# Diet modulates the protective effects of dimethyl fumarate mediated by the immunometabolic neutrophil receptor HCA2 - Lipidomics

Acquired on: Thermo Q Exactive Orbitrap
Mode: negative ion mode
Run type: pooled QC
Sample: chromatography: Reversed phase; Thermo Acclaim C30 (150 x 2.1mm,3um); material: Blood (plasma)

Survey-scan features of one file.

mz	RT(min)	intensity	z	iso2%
1136.716	6.32	3.7e4	-	-
586.452	6.34	7.0e4	-	-
750.537	6.37	3.6e5	1	12
704.533	6.40	3.3e5	1	-
607.423	6.40	1.1e5	1	-
779.473	6.40	1.1e5	1	-
740.511	6.40	7.9e4	1	33
919.460	6.40	4.1e4	2	-
1119.716	6.43	2.6e5	1	34
1534.850	6.43	1.9e5	1	42
817.504	6.43	1.0e5	1	-
911.463	6.43	8.0e4	2	-
877.218	6.43	7.4e4	1	59
1602.837	6.43	4.4e4	1	-
1135.708	6.43	4.3e4	-	-
1182.712	6.43	3.5e4	1	-
1356.765	6.45	2.5e5	1	31
619.422	6.45	6.6e4	1	-
1234.741	6.45	6.1e4	1	-
903.466	6.45	5.8e4	2	-
1424.753	6.45	5.3e4	1	-
555.464	6.48	1.6e5	1	-
1133.696	6.48	8.8e4	-	-
782.500	6.48	6.2e4	1	-
637.434	6.48	3.9e4	-	-
616.463	6.50	2.5e5	1	6
829.489	6.50	1.7e5	1	25
735.531	6.50	1.4e5	1	-
675.509	6.50	5.7e4	1	-
925.523	6.52	9.4e4	1	20
738.510	6.52	6.4e4	1	-
1323.712	6.52	6.0e4	-	-
577.452	6.52	4.5e4	1	-
503.410	6.52	3.8e4	-	-
854.499	6.54	1.9e5	-	-
1388.792	6.54	1.2e5	1	39
642.440	6.54	1.1e5	1	-
659.430	6.54	5.3e4	-	-
914.390	6.54	4.7e4	-	-
876.482	6.54	4.6e4	1	-
1269.735	6.54	3.5e4	-	-
656.887	6.57	9.4e4	-	-
778.416	6.57	5.9e4	1	-
846.402	6.57	5.4e4	1	-
710.428	6.57	5.1e4	-	-
796.515	6.57	4.6e4	-	-
1050.364	6.57	4.1e4	-	-
982.379	6.57	3.9e4	-	-
857.518	6.59	7.1e4	1	-
724.874	6.59	6.4e4	-	-
738.890	6.59	4.2e4	-	-
792.862	6.59	4.2e4	-	-
805.489	6.64	1.1e5	1	-
872.547	6.64	8.3e4	1	22
793.505	6.67	1.1e5	1	17
688.538	6.67	1.1e5	1	-
638.442	6.67	7.0e4	1	-
734.544	6.67	7.0e4	1	-
578.420	6.67	5.7e4	1	-
829.535	6.67	4.6e4	1	-
761.547	6.69	2.3e5	1	10
1470.811	6.69	7.6e4	1	33
701.526	6.69	7.4e4	1	-
474.363	6.69	6.2e4	1	-
905.521	6.69	5.2e4	1	-
867.521	6.69	3.5e4	-	-
1532.834	6.72	5.7e4	-	-
600.468	6.74	5.3e4	1	-
686.466	6.74	4.2e4	-	-
846.531	6.74	3.6e4	1	-
1305.755	6.76	1.8e5	1	31
1259.748	6.76	6.8e4	1	25
922.562	6.79	1.2e5	1	22
529.427	6.79	5.8e4	1	-
1373.742	6.79	5.6e4	1	-
1444.800	6.79	5.1e4	1	73
830.499	6.81	3.2e5	1	26
920.469	6.81	4.4e4	1	-
901.546	6.81	4.3e4	1	-
1321.692	6.81	3.5e4	1	-
852.481	6.84	6.2e4	1	-
988.456	6.86	3.5e4	1	-
772.514	6.89	9.7e4	-	-
769.503	6.89	9.3e4	1	-
611.409	6.89	7.2e4	-	-
617.465	6.89	6.7e4	-	-
730.509	6.89	5.8e4	1	-
687.470	6.89	4.5e4	-	-
846.586	6.89	3.5e4	-	-
621.437	6.91	3.9e5	1	9
818.499	6.91	1.4e5	-	-
522.392	6.91	7.4e4	1	-
1399.406	6.91	6.0e4	-	-
815.630	6.91	4.6e4	-	-
981.455	6.91	4.3e4	1	-
845.481	6.91	3.8e4	-	-
801.538	6.91	3.7e4	-	-
1719.915	6.91	3.5e4	-	-
923.497	6.95	3.9e5	1	-
991.484	6.95	3.4e5	1	21
1059.472	6.95	2.5e5	1	-
446.376	6.95	1.6e5	1	-
816.540	6.95	1.4e5	-	-
1195.447	6.95	1.3e5	1	-
958.504	6.95	1.1e5	-	-
1263.433	6.95	9.0e4	1	-
1026.492	6.95	8.8e4	1	-
843.519	6.95	7.3e4	-	-
1117.430	6.95	5.0e4	-	-
1005.500	6.95	4.9e4	-	-
763.561	6.95	4.9e4	-	-
1008.474	6.95	4.5e4	-	-
884.530	6.95	4.3e4	-	-
899.533	6.95	3.6e4	-	-
604.462	6.98	1.9e5	-	-
686.522	6.98	1.9e5	1	-
1127.459	6.98	1.9e5	1	-
762.507	6.98	1.5e5	1	-
890.518	6.98	1.4e5	1	-
1289.757	6.98	1.3e5	1	-
732.527	6.98	1.1e5	-	-
1532.829	6.98	9.4e4	1	39
1073.487	6.98	6.8e4	-	-
913.467	6.98	6.6e4	-	-
869.522	6.98	6.4e4	-	-
1049.442	6.98	5.8e4	-	-
866.517	6.98	5.7e4	-	-
790.566	6.98	5.6e4	1	-
866.556	6.98	5.4e4	-	-
1141.475	6.98	4.3e4	-	-
870.586	6.98	3.6e4	-	-
1516.836	7.01	3.2e5	1	33
900.526	7.01	2.1e5	1	-
739.512	7.01	1.6e5	-	-
818.553	7.01	6.1e4	-	-
940.485	7.01	4.2e4	-	-
1189.755	7.05	3.6e5	1	-
968.513	7.05	2.6e5	-	-
1036.502	7.05	1.3e5	1	-
806.497	7.05	1.1e5	1	-
1485.953	7.05	9.6e4	1	-
736.523	7.05	7.1e4	-	-
1130.422	7.05	7.1e4	-	-
1254.766	7.07	4.9e5	1	36
969.610	7.07	4.5e5	1	30
790.485	7.07	2.1e5	1	-
1227.746	7.07	1.9e5	1	56
858.474	7.07	1.7e5	-	-
926.460	7.07	1.6e5	1	-
652.456	7.07	1.4e5	-	-
1102.522	7.07	1.0e5	1	-
994.448	7.07	9.8e4	1	-
1642.730	7.07	9.2e4	-	-
1061.479	7.07	6.4e4	-	-
961.604	7.07	5.9e4	-	-
1506.752	7.12	6.2e5	1	30
857.518	7.12	5.8e5	1	14
966.548	7.12	2.8e5	1	-
1574.739	7.12	2.8e5	1	40
916.533	7.12	2.5e5	1	-
1034.536	7.12	1.8e5	1	-
838.538	7.12	1.6e5	1	-
789.528	7.12	1.4e5	-	-
1170.511	7.12	1.0e5	-	-
1188.482	7.12	8.7e4	-	-
1305.693	7.12	6.3e4	-	-
792.539	7.12	6.2e4	-	-
925.505	7.12	6.2e4	-	-
618.477	7.15	5.3e5	-	-
749.545	7.15	4.5e5	1	12
984.519	7.15	2.2e5	1	-
689.524	7.15	1.6e5	1	-
842.555	7.15	1.3e5	-	-
1354.781	7.15	1.1e5	-	-
817.540	7.15	9.2e4	-	-
768.482	7.15	6.9e4	-	-
482.429	7.15	5.9e4	-	-
688.492	7.19	4.6e5	1	-
1017.500	7.19	3.7e5	1	13
1085.487	7.19	2.7e5	1	-
918.546	7.19	2.0e5	-	-
1221.462	7.19	1.6e5	-	-
884.488	7.19	1.3e5	1	-
1052.508	7.19	1.2e5	1	-
1120.494	7.19	9.9e4	1	-
819.516	7.19	8.8e4	-	-
803.508	7.19	8.7e4	-	-
735.521	7.19	8.4e4	-	-
1290.449	7.19	7.9e4	-	-
939.483	7.19	7.9e4	-	-
1357.437	7.19	7.3e4	-	-
966.500	7.19	7.1e4	-	-
895.541	7.19	6.9e4	-	-
1031.516	7.19	5.3e4	-	-
600.467	7.19	4.2e4	-	-
1167.701	7.23	5.7e5	1	-
794.498	7.23	2.7e5	1	22
844.513	7.23	2.3e5	1	-
1153.474	7.23	1.8e5	1	-
816.501	7.23	1.6e5	-	-
